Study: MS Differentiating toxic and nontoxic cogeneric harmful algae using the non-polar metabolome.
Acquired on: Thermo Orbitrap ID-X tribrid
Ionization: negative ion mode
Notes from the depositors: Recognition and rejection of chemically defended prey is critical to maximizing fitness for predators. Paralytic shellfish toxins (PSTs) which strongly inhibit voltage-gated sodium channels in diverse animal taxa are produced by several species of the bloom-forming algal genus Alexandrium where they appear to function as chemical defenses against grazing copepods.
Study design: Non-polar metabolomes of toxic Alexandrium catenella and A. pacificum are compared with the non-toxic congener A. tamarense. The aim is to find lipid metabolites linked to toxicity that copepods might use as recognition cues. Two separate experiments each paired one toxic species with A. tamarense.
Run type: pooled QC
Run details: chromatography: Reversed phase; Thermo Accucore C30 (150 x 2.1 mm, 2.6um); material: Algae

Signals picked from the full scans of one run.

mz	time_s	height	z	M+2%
553.303	56	1.5e5	-	-
461.232	56	1.3e5	-	-
449.150	56	8.1e5	-	-
694.462	56	7.8e5	1	-
350.126	56	7.7e5	1	-
341.197	56	6.2e5	-	-
571.276	56	3.9e5	1	-
709.359	56	3.6e5	-	-
557.296	56	2.7e5	-	-
439.234	56	2.4e5	-	-
173.436	56	2.1e5	-	-
585.328	56	2.0e5	-	-
539.287	56	1.9e5	-	-
400.242	56	1.4e5	-	-
174.956	57	7.0e5	-	-
441.250	57	4.0e5	-	-
471.261	57	3.8e5	-	-
587.270	57	3.5e5	1	-
543.282	57	2.9e5	-	-
253.145	57	1.9e5	-	-
418.974	57	1.8e5	-	-
599.307	57	1.8e5	-	-
1597.044	57	1.3e5	-	-
356.216	57	1.2e5	-	-
221.082	58	5.5e5	-	-
455.266	58	4.0e5	-	-
429.250	58	3.8e5	-	-
527.287	58	3.2e5	-	-
723.339	58	2.5e5	1	-
555.317	58	2.1e5	-	-
467.266	58	2.0e5	-	-
487.292	58	1.9e5	-	-
587.307	58	1.9e5	-	-
503.287	58	1.8e5	-	-
295.155	58	1.4e5	-	-
246.960	58	1.3e5	-	-
475.247	58	1.2e5	-	-
411.239	58	4.1e5	1	-
269.122	58	3.7e5	-	-
731.432	58	3.6e5	-	-
513.272	58	3.2e5	-	-
529.303	58	2.1e5	-	-
569.296	58	1.5e5	-	-
523.256	58	1.5e5	-	-
677.333	58	1.4e5	-	-
428.237	58	1.4e5	-	-
617.317	58	1.4e5	-	-
337.202	58	1.3e5	-	-
387.239	59	2.2e5	-	-
249.153	59	2.1e5	-	-
309.171	59	1.9e5	-	-
235.134	59	1.8e5	-	-
384.247	59	1.5e5	-	-
339.217	59	6.8e5	-	-
399.239	59	5.7e5	-	-
357.228	59	5.5e5	-	-
213.056	59	4.5e5	-	-
159.975	59	3.4e5	-	-
589.334	59	2.4e5	-	-
501.308	59	1.6e5	-	-
684.327	59	1.5e5	-	-
314.206	59	1.5e5	-	-
285.117	59	1.3e5	-	-
327.218	60	8.2e5	-	-
355.212	60	6.2e5	-	-
719.406	60	6.0e5	1	63
672.269	60	2.3e5	-	-
213.150	60	2.3e5	-	-
632.365	60	2.0e5	-	-
571.312	60	1.8e5	-	-
345.228	60	1.4e5	-	-
456.269	60	1.2e5	-	-
243.161	60	4.5e5	-	-
499.292	60	2.6e5	-	-
1093.763	60	2.1e5	-	-
1596.041	60	1.7e5	-	-
683.429	61	7.6e5	1	33
313.202	61	6.6e5	-	-
269.176	61	6.5e5	1	-
413.255	61	5.2e5	-	-
281.176	61	3.5e5	-	-
443.265	61	3.0e5	-	-
359.126	61	2.2e5	-	-
1017.507	61	2.1e5	1	-
191.108	61	2.1e5	-	-
543.319	61	2.0e5	-	-
267.161	61	1.6e5	-	-
340.221	61	1.6e5	-	-
307.192	61	1.4e5	-	-
369.228	61	4.5e5	1	-
462.964	61	3.5e5	-	-
373.223	61	3.4e5	-	-
371.244	61	3.3e5	1	-
469.281	61	3.1e5	-	-
301.202	61	3.0e5	-	-
453.250	61	2.6e5	-	-
409.223	61	1.7e5	-	-
359.244	61	1.4e5	-	-
305.176	61	1.3e5	-	-
358.231	61	1.3e5	-	-
